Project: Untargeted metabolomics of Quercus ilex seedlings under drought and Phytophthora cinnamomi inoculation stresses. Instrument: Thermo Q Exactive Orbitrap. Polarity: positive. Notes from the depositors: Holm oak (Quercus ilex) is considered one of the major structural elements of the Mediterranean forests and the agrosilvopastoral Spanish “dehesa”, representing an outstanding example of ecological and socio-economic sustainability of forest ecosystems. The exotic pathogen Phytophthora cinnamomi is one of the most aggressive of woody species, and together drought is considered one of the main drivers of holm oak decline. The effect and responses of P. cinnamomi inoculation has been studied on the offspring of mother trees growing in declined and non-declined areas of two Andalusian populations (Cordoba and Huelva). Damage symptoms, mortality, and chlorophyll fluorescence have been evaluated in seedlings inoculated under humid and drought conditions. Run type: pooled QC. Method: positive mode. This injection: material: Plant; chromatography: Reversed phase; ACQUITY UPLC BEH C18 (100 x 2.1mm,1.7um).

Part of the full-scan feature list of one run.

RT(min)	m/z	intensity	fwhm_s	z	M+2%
5.98	337.209	1.9e6	3	-	-
5.98	147.116	1.8e6	4	-	-
5.98	237.075	1.6e6	3	-	-
5.98	353.195	1.5e6	3	-	-
5.98	385.163	1.2e6	4	-	-
5.98	561.193	1.0e6	5	-	-
5.99	227.164	7.9e6	3	-	-
5.99	171.149	5.2e6	4	-	-
5.99	227.127	5.1e6	3	-	-
5.99	249.146	4.9e6	3	-	-
5.99	476.212	3.3e6	3	-	-
5.99	193.049	3.1e6	3	-	-
5.99	345.169	2.7e6	6	1	-
5.99	221.117	2.3e6	3	-	-
5.99	343.153	2.0e6	3	-	-
5.99	473.162	1.9e6	3	-	-
5.99	249.109	1.9e6	3	-	-
5.99	181.086	1.6e6	5	-	-
5.99	168.102	1.5e6	3	-	-
5.99	195.087	1.3e6	16	-	-
5.99	335.133	1.2e6	9	-	-
5.99	459.184	1.1e6	5	-	-
5.99	177.091	1.1e6	2	-	-
5.99	475.178	9.8e5	5	-	-
5.99	441.174	8.9e5	4	-	-
6.01	511.178	7.7e6	3	1	-
6.01	471.089	5.9e6	3	1	-
6.01	287.054	4.3e6	3	1	-
6.01	205.083	1.6e6	3	-	-
6.02	163.075	6.8e6	6	1	-
6.02	211.096	3.9e6	5	-	-
6.02	131.049	3.7e6	4	-	-
6.02	377.159	2.7e6	4	1	-
6.02	558.254	2.6e6	2	-	-
6.02	325.128	2.5e6	4	1	-
6.02	327.158	2.4e6	4	1	-
6.02	495.243	1.7e6	4	-	-
6.02	615.133	1.6e6	3	-	-
6.02	607.235	1.4e6	3	-	-
6.02	523.216	1.1e6	4	-	-
6.02	471.183	1.1e6	6	-	-
6.02	512.269	9.5e5	4	-	-
6.03	340.259	4.0e6	3	-	-
6.03	525.230	2.4e6	4	-	-
6.03	503.248	1.7e6	4	-	-
6.03	547.235	1.5e6	5	1	-
6.03	527.136	1.5e6	3	-	-
6.03	507.220	1.2e6	4	-	-
6.03	181.071	1.1e6	12	-	-
6.03	359.148	1.0e6	11	-	-
6.03	545.256	9.4e5	5	-	-
6.03	359.278	9.0e5	8	-	-
6.05	211.169	7.4e6	4	1	-
6.05	810.605	2.2e6	3	-	-
6.05	585.123	1.5e6	3	-	-
6.05	371.167	1.3e6	5	-	-
6.05	343.172	1.3e6	7	-	-
6.05	575.173	9.3e5	3	-	-
6.05	279.159	9.3e5	4	-	-
6.05	229.179	8.6e5	3	-	-
6.06	411.198	8.4e6	4	1	-
6.06	225.148	4.9e6	5	-	-
6.06	539.269	4.7e6	4	1	-
6.06	341.138	3.0e6	4	-	-
6.06	556.295	2.5e6	4	-	-
6.06	289.112	1.6e6	4	-	-
6.06	406.243	1.2e6	3	-	-
6.06	543.240	1.1e6	3	-	-
6.06	543.183	8.6e5	3	-	-
6.08	509.128	7.2e6	4	1	-
6.08	361.164	5.2e6	3	1	-
6.08	317.065	4.2e6	3	-	-
6.08	579.203	3.4e6	3	-	-
6.08	531.110	2.9e6	4	-	-
6.08	427.193	2.9e6	5	1	-
6.08	489.230	2.1e6	4	1	-
6.08	413.156	2.1e6	3	-	-
6.08	347.075	1.9e6	3	-	-
6.08	172.978	1.7e6	66	-	-
6.08	409.146	1.4e6	4	-	-
6.08	179.143	1.2e6	4	-	-
6.08	461.143	9.0e5	3	-	-
6.09	383.146	3.8e6	3	-	-
6.09	501.230	2.0e6	4	-	-
6.09	417.281	1.7e6	7	1	-
6.09	473.199	1.5e6	5	-	-
6.09	419.096	1.4e6	3	-	-
6.09	441.209	1.3e6	3	-	-
6.10	249.112	3.2e6	4	-	-
6.10	137.132	3.1e6	4	-	-
6.10	579.220	2.5e6	8	1	-
6.10	175.148	1.5e6	8	-	-
6.10	531.240	1.3e6	6	-	-
6.10	487.193	1.1e6	5	-	-
6.10	419.188	8.9e5	3	-	-
6.10	509.216	8.4e5	7	-	-
6.12	401.286	3.9e6	5	1	-
6.12	170.153	1.7e6	3	-	-
6.12	188.164	1.1e6	3	-	-
6.13	191.143	6.2e6	4	1	-
6.13	581.235	5.7e6	4	1	8
6.13	385.146	5.1e6	3	-	-
6.13	595.235	4.5e6	5	1	-
6.13	395.203	2.7e6	4	1	-
6.13	255.090	1.8e6	5	-	-
6.13	575.267	1.7e6	6	1	-
6.13	505.204	1.0e6	5	-	-
6.14	169.122	6.7e6	4	-	-
6.14	137.096	2.8e6	5	-	-
6.14	469.185	2.2e6	3	-	-
6.14	265.104	1.6e6	3	-	-
6.14	429.209	1.2e6	7	-	-
6.14	237.148	1.2e6	4	-	-
6.14	227.088	1.1e6	4	-	-
6.15	229.080	8.2e6	4	-	-
6.15	109.065	4.2e6	4	-	-
6.15	119.085	3.7e6	4	-	-
6.15	230.175	3.4e6	4	-	-
6.15	591.283	3.2e6	3	-	-
6.15	129.054	2.8e6	8	-	-
6.15	253.091	2.8e6	4	-	-
6.15	223.073	2.6e6	4	-	-
6.15	93.070	2.6e6	5	-	-
6.15	413.214	2.3e6	4	-	-
6.15	199.132	2.2e6	4	-	-
6.15	241.036	2.2e6	4	-	-
6.15	91.054	1.8e6	5	-	-
6.15	302.081	1.7e6	4	-	-
6.15	301.095	1.3e6	4	-	-
6.15	373.182	1.2e6	6	-	-
6.15	345.154	1.1e6	6	-	-
6.15	270.054	1.0e6	4	-	-
6.15	77.038	1.0e6	3	-	-
6.15	321.040	9.6e5	3	-	-
6.15	131.085	9.6e5	4	-	-
6.15	285.042	9.3e5	4	-	-
6.15	284.070	9.1e5	3	-	-
6.15	561.323	8.6e5	5	-	-
6.17	407.173	8.3e6	4	-	-
6.17	202.143	8.0e6	4	-	-
6.17	505.224	7.0e6	4	1	24
6.17	81.070	6.7e6	4	-	-
6.17	95.085	6.2e6	5	-	-
6.17	221.153	3.3e6	4	-	-
6.17	535.177	2.6e6	4	-	-
6.17	261.146	2.3e6	3	-	-
6.17	208.054	2.1e6	4	-	-
6.17	107.049	1.8e6	5	-	-
6.17	367.160	1.6e6	3	-	-
6.17	79.054	1.5e6	3	-	-
6.17	293.086	1.4e6	4	-	-
6.17	777.307	1.4e6	5	1	-
6.17	495.183	1.3e6	5	-	-
6.17	475.178	1.3e6	3	-	-
6.17	145.086	1.1e6	4	-	-
6.17	103.054	1.0e6	5	-	-
6.17	335.133	9.7e5	5	-	-
6.17	316.060	9.3e5	4	-	-
6.17	327.143	8.6e5	6	-	-
6.17	531.219	8.5e5	3	-	-
6.18	339.141	8.8e6	4	1	-
6.18	657.250	4.0e6	5	1	-
6.18	207.065	3.6e6	5	-	-
6.18	525.157	2.3e6	3	-	-
6.18	483.242	2.2e6	4	-	-
6.18	459.219	1.6e6	8	-	-
6.18	829.287	1.2e6	3	-	-
6.18	317.028	9.3e5	3	-	-
6.19	213.112	7.5e6	4	-	-
6.19	265.140	7.0e6	4	-	-
6.19	195.101	6.3e6	4	-	-
6.19	227.127	6.1e6	4	-	-
6.19	135.080	5.5e6	4	-	-
6.19	209.080	5.4e6	6	1	-
6.19	329.159	3.7e6	4	1	-
6.19	560.269	3.7e6	4	-	-
6.19	447.183	3.3e6	3	-	-
6.19	191.104	3.0e6	8	-	-
6.19	545.256	2.7e6	4	1	-
6.19	579.202	2.4e6	3	-	-
6.19	477.211	2.3e6	4	1	-
6.19	260.185	2.0e6	3	-	-
6.19	153.091	2.0e6	4	-	-
6.19	485.198	1.5e6	6	-	-
6.19	139.075	1.3e6	6	-	-
6.19	284.034	1.1e6	6	-	-
6.19	183.138	1.1e6	5	-	-
6.19	563.339	1.1e6	3	-	-
6.19	283.153	8.7e5	10	-	-
6.19	140.068	8.3e5	15	-	-
6.21	225.148	6.7e6	5	1	-
6.21	283.048	2.8e6	3	-	-
6.21	199.096	2.7e6	3	-	-
6.21	471.219	2.2e6	10	1	-
6.21	473.198	2.1e6	6	-	-
6.21	397.219	2.1e6	3	-	-
6.21	291.098	2.0e6	3	-	-
6.21	177.163	1.9e6	4	-	-
6.21	213.184	1.9e6	4	-	-
6.21	209.114	1.2e6	2	-	-
6.21	195.174	1.2e6	3	-	-
6.22	563.209	6.0e6	3	1	-
6.22	211.093	4.2e6	3	-	-
6.22	503.209	2.8e6	4	-	-
6.22	217.143	1.5e6	3	-	-
6.22	220.130	1.4e6	4	-	-
6.22	198.148	9.8e5	4	-	-
6.22	187.132	8.8e5	9	-	-
6.23	463.324	5.7e6	3	1	-
6.23	247.130	4.1e6	5	1	-
6.23	165.091	3.8e6	4	-	-
6.23	441.342	3.2e6	3	-	-
6.23	241.143	2.5e6	3	-	-
6.23	461.198	1.8e6	4	-	-
6.23	263.125	9.5e5	3	-	-
6.23	799.277	9.2e5	5	1	-
6.23	377.159	8.9e5	3	-	-
6.25	109.101	8.9e6	5	1	-
6.25	165.127	6.3e6	4	-	-
6.25	211.169	5.9e6	5	-	-
6.25	517.224	3.9e6	6	-	-
6.25	399.271	3.7e6	5	-	-
6.25	193.158	2.8e6	4	-	-
6.25	404.227	2.6e6	3	-	-
6.25	155.106	2.5e6	4	-	-
6.25	249.145	2.4e6	4	-	-
6.25	227.164	2.1e6	4	-	-
6.25	495.242	2.0e6	4	-	-
6.25	465.232	1.7e6	10	-	-
6.25	189.127	1.7e6	5	-	-
6.25	378.248	1.6e6	3	-	-
6.25	113.059	1.2e6	5	-	-
6.25	421.146	1.2e6	5	-	-
6.25	179.143	9.2e5	4	-	-
6.26	475.214	5.4e6	3	1	-
6.26	333.190	5.0e6	5	1	-
6.26	350.217	4.0e6	4	1	-
6.26	473.840	3.9e6	3	-	-
6.26	356.253	3.3e6	3	-	-
6.26	171.138	3.2e6	9	-	-
6.26	223.132	2.3e6	3	-	-
6.26	449.107	1.7e6	3	-	-
6.26	575.266	1.6e6	3	-	-
6.26	407.791	1.6e6	2	-	-
6.26	769.266	1.6e6	3	-	-
6.26	325.162	1.4e6	4	-	-
6.26	417.142	9.4e5	3	-	-
6.26	308.568	9.2e5	3	-	-
6.27	396.801	5.8e6	3	2	-
6.27	453.232	2.4e6	4	-	-
6.27	216.195	2.0e6	5	-	-
6.27	302.080	1.2e6	3	-	-
6.27	205.122	9.3e5	6	-	-
6.29	269.069	5.6e6	5	-	-
6.29	125.059	3.2e6	4	-	-
6.29	109.065	2.9e6	6	-	-
6.29	81.070	1.5e6	5	-	-
6.29	199.132	1.4e6	5	-	-
6.29	287.116	1.0e6	3	-	-
6.29	140.115	9.6e5	5	-	-
6.29	152.143	9.6e5	4	-	-
6.29	79.054	9.4e5	4	-	-
6.29	125.132	9.1e5	3	-	-
6.29	131.085	8.9e5	4	-	-
6.30	75.500	6.3e6	2	-	-
6.30	75.499	5.7e6	3	-	-
6.30	696.537	5.6e6	4	1	-
6.30	366.714	5.2e6	4	1	-
6.30	77.941	4.8e6	5	-	-
6.30	368.219	4.4e6	4	2	-
6.30	367.217	4.1e6	4	2	-
6.30	724.568	3.7e6	4	1	-
6.30	698.484	3.0e6	3	2	-
6.30	105.070	2.9e6	5	-	-
6.30	382.728	2.8e6	4	2	-
6.30	85.064	2.5e6	4	-	-
6.30	114.091	2.5e6	3	-	-
6.30	211.130	2.0e6	4	-	-
6.30	75.612	2.0e6	4	-	-
6.30	75.610	1.9e6	4	-	-
6.30	717.465	1.9e6	4	1	-
6.30	369.216	1.4e6	4	2	-
6.30	763.463	1.0e6	4	-	-
6.30	415.702	9.6e5	3	-	-
6.30	361.229	8.7e5	3	-	-
6.31	253.143	6.7e6	4	-	-
6.31	255.090	6.5e6	5	1	-
6.31	77.943	5.1e6	4	-	-
6.31	93.070	4.9e6	5	1	-
6.31	419.169	4.8e6	3	1	-
6.31	441.151	3.6e6	4	-	-
6.31	265.107	3.0e6	4	-	-
6.31	170.153	2.6e6	5	-	-
6.31	95.085	1.8e6	6	-	-
6.31	78.054	1.7e6	5	-	-
6.31	78.053	1.6e6	5	-	-
6.31	287.236	1.4e6	3	-	-
6.31	217.122	1.0e6	3	-	-
6.31	357.187	9.5e5	9	-	-
6.31	205.086	8.7e5	5	-	-
6.32	167.143	3.5e6	4	-	-
6.32	271.153	3.5e6	4	-	-
6.32	97.065	2.9e6	4	-	-
6.32	306.191	2.6e6	4	-	-
6.32	235.132	1.8e6	4	-	-
6.32	91.054	1.1e6	7	-	-
6.32	239.112	1.0e6	4	-	-
6.32	239.164	9.3e5	5	-	-
6.34	191.143	4.5e6	4	-	-
6.34	491.117	3.9e6	3	-	-
6.34	513.099	1.5e6	3	-	-
6.34	521.198	1.4e6	7	-	-
6.34	287.055	1.4e6	5	-	-
6.34	407.190	8.6e5	3	-	-
6.35	447.183	3.6e6	4	1	-
6.35	669.272	2.7e6	3	-	-
6.35	371.148	2.5e6	9	1	-
6.35	123.080	1.8e6	6	-	-
6.35	433.206	1.6e6	14	-	-
6.35	657.250	1.2e6	3	-	-
6.35	467.248	1.1e6	5	-	-
6.35	363.177	1.1e6	3	-	-
6.37	471.219	4.3e6	4	1	-
6.37	389.159	3.9e6	6	1	-
6.37	595.235	3.4e6	4	-	-
6.37	247.130	3.0e6	5	1	-
6.37	202.143	2.9e6	3	-	-
6.37	413.214	2.4e6	3	-	-
6.37	241.143	2.2e6	3	-	-
6.37	731.503	2.1e6	2	-	-
6.37	567.204	1.4e6	4	-	-
6.37	339.251	1.4e6	3	-	-
6.37	411.141	1.2e6	3	-	-
6.37	409.185	1.1e6	3	-	-
6.37	431.167	9.9e5	3	-	-
6.37	529.261	9.7e5	4	-	-
6.37	184.133	8.4e5	3	-	-
6.38	399.271	7.0e6	4	1	-
6.38	211.169	6.7e6	4	1	-
6.38	251.161	6.3e6	4	1	-
6.38	489.230	4.0e6	5	1	-
6.38	129.054	2.7e6	11	-	-
6.38	323.257	2.6e6	6	-	-
6.38	509.162	2.4e6	2	-	-
6.38	209.115	2.3e6	4	-	-
6.38	515.245	2.2e6	3	1	-
6.38	183.138	1.6e6	4	-	-
6.38	429.151	1.6e6	3	-	-
6.38	407.169	1.3e6	3	-	-
6.38	385.183	1.2e6	3	-	-
6.38	274.237	1.2e6	3	-	-
6.38	625.245	1.1e6	4	-	-
6.38	191.091	1.1e6	4	-	-
6.39	473.198	4.1e6	4	-	-
6.39	211.130	3.0e6	4	-	-
6.39	511.141	2.7e6	3	-	-
6.39	145.086	2.6e6	4	-	-
6.39	335.133	2.2e6	4	-	-
6.39	267.156	1.7e6	4	-	-
6.39	341.138	1.4e6	5	-	-
6.39	349.149	1.3e6	4	-	-
6.39	506.186	1.1e6	3	-	-
6.41	247.094	8.3e6	4	-	-
6.41	639.240	2.8e6	3	1	-
6.41	523.178	1.7e6	4	1	-
6.42	229.085	5.2e6	3	-	-
6.42	397.219	3.1e6	3	1	-
6.42	509.258	3.1e6	3	1	-
6.42	351.225	3.0e6	4	-	-
6.42	329.243	2.3e6	4	-	-
6.42	415.172	1.9e6	3	-	-
6.42	195.174	1.9e6	4	-	-
6.42	399.235	1.7e6	3	-	-
6.42	213.184	1.6e6	4	-	-
6.42	563.245	1.3e6	3	-	-
6.42	526.285	1.2e6	3	-	-
6.42	274.106	1.0e6	3	-	-
6.42	123.044	8.9e5	4	-	-
6.43	427.193	4.7e6	6	1	-
6.43	185.117	2.2e6	3	-	-
6.43	502.227	1.9e6	3	-	-
6.43	111.080	1.4e6	5	-	-
6.43	519.241	9.2e5	6	-	-
6.45	227.164	6.5e6	4	1	-
6.45	529.881	6.3e6	3	2	-
6.45	518.890	5.3e6	3	2	-
6.45	611.138	2.9e6	3	1	-
6.45	272.221	2.9e6	4	-	-
6.45	491.188	2.8e6	5	1	-
6.45	371.206	1.5e6	4	-	-
6.45	633.120	1.4e6	3	-	-
6.45	234.206	1.3e6	3	-	-
6.45	153.091	1.1e6	4	-	-
6.45	521.162	1.0e6	5	-	-
6.46	240.156	7.1e6	4	1	-
6.46	609.229	6.4e6	3	1	-
6.46	359.148	5.5e6	4	1	-
6.46	537.193	4.7e6	3	-	-
6.46	172.133	4.4e6	3	-	-
6.46	491.117	4.0e6	3	1	-
